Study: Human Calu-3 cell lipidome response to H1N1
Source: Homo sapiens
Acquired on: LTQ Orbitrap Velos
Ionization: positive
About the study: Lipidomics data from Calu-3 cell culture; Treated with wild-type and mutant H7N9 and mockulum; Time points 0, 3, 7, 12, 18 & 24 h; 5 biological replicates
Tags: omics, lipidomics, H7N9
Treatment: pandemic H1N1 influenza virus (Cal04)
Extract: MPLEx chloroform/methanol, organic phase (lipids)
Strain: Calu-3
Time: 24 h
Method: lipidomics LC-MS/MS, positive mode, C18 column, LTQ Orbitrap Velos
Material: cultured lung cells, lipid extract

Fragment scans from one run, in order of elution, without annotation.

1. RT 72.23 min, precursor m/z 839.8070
279.2184; 52 | 313.2698; 37 | 525.7526; 29 | 537.9403; 61 | 540.7251; 36 | 552.5535; 108 | 565.5547; 48 | 566.6129; 87 | 585.6743; 54 | 592.0513; 33 | 594.7704; 30 | 599.5710; 94 | 600.8889; 74 | 628.5496; 36 | 672.6044; 57 | 762.7679; 46 | 779.6117; 41 | 782.6163; 39 | 797.8969; 64 | 821.7081; 74 | 822.9561; 204 | 839.8075; 999

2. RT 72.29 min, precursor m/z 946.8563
245.2827; 60 | 367.7421; 43 | 379.3538; 42 | 407.2611; 84 | 538.6011; 62 | 544.7239; 57 | 564.3521; 168 | 591.8827; 133 | 605.5774; 39 | 635.3540; 44 | 645.0068; 96 | 647.6222; 38 | 648.5739; 66 | 649.6119; 126 | 659.3254; 65 | 688.5011; 70 | 705.5857; 66 | 807.6715; 66 | 911.6869; 87 | 929.2777; 105 | 929.9343; 98 | 946.8545; 999

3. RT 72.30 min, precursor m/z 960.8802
95.0845; 396 | 96.0877; 98 | 97.1001; 208 | 109.0998; 264 | 111.1155; 111 | 121.0995; 172 | 123.1151; 121 | 135.1148; 187 | 265.2489; 215 | 266.2525; 139 | 293.2789; 111 | 578.5175; 97 | 603.5252; 116 | 604.5306; 353 | 605.5317; 305 | 632.5610; 442 | 633.5638; 460 | 659.5886; 179 | 660.5909; 778 | 661.5944; 999 | 686.6055; 105 | 687.6099; 87

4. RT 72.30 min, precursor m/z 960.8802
329.2836; 386 | 538.6664; 999 | 566.6426; 630 | 575.8260; 208 | 579.4929; 289 | 591.5992; 212 | 604.5698; 385 | 619.6196; 460 | 622.7819; 283 | 631.7384; 465 | 632.7631; 483 | 647.7070; 538 | 648.8569; 772 | 659.9379; 483 | 660.6627; 235 | 661.6420; 316 | 675.5774; 618 | 677.6477; 400 | 687.7512; 206 | 902.8596; 364 | 941.8374; 502 | 943.7937; 423

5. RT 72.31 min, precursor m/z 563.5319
93.0682; 54 | 95.0844; 421 | 97.1001; 999 | 109.1001; 322 | 111.1155; 611 | 121.0999; 115 | 123.1149; 128 | 125.1311; 74 | 135.1147; 146 | 137.1308; 53 | 139.1101; 49 | 149.1306; 75 | 165.9886; 45 | 192.0088; 43 | 244.7848; 42 | 265.2494; 171 | 274.1903; 40 | 293.8863; 61 | 323.2908; 97 | 399.1224; 42 | 443.6769; 43 | 563.5339; 519

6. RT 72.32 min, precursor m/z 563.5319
121.0679; 100 | 123.0910; 66 | 127.0993; 122 | 135.1273; 135 | 141.1837; 118 | 149.1641; 117 | 155.1866; 231 | 163.1627; 93 | 169.1881; 128 | 177.1828; 76 | 205.1584; 96 | 207.2363; 99 | 225.2659; 261 | 233.1997; 65 | 247.2275; 114 | 263.2441; 313 | 265.2533; 82 | 281.2899; 637 | 289.3194; 405 | 297.3393; 89 | 307.3221; 999 | 323.2947; 222

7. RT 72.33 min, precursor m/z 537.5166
113.1084; 84 | 123.0602; 60 | 127.1175; 116 | 141.1161; 207 | 155.1300; 232 | 165.1273; 48 | 169.1302; 65 | 183.2073; 96 | 225.1441; 326 | 239.2156; 134 | 263.3104; 360 | 269.2052; 43 | 281.1878; 999 | 297.3025; 301 | 520.2655; 83

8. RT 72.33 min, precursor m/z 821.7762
538.6143; 139 | 539.6244; 64 | 552.5133; 76 | 553.6855; 75 | 563.5848; 223 | 564.5303; 605 | 565.5831; 999 | 578.5783; 50 | 593.6876; 73

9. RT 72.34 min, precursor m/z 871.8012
93.0687; 48 | 95.0845; 374 | 97.1001; 402 | 107.0845; 67 | 109.0999; 271 | 111.1155; 162 | 121.0997; 127 | 123.1154; 142 | 124.9980; 53 | 135.1149; 144 | 137.1305; 67 | 139.1099; 41 | 149.1308; 89 | 163.1462; 60 | 184.0709; 999 | 185.0744; 103

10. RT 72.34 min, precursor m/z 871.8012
321.3475; 53 | 555.5167; 40 | 561.6136; 50 | 563.5594; 59 | 587.5948; 110 | 589.5969; 999 | 591.6951; 51 | 601.6371; 103 | 603.5682; 190 | 615.6194; 484 | 617.7230; 53 | 629.6397; 176 | 797.8186; 40 | 853.8268; 170

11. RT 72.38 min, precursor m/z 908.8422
95.0845; 73 | 97.1001; 44 | 184.0710; 999 | 578.5177; 42 | 579.5166; 58 | 580.5308; 46 | 606.5453; 171 | 607.5502; 204 | 608.5602; 84 | 609.5645; 98 | 634.5748; 84 | 635.5799; 115

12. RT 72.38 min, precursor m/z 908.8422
552.6612; 54 | 553.5612; 45 | 577.6335; 78 | 578.5148; 224 | 579.5269; 274 | 580.5532; 218 | 581.5604; 236 | 605.6713; 284 | 606.5718; 827 | 607.5695; 999 | 608.5873; 322 | 609.5757; 374 | 633.5920; 90 | 634.6102; 314 | 635.6298; 413 | 891.7491; 204
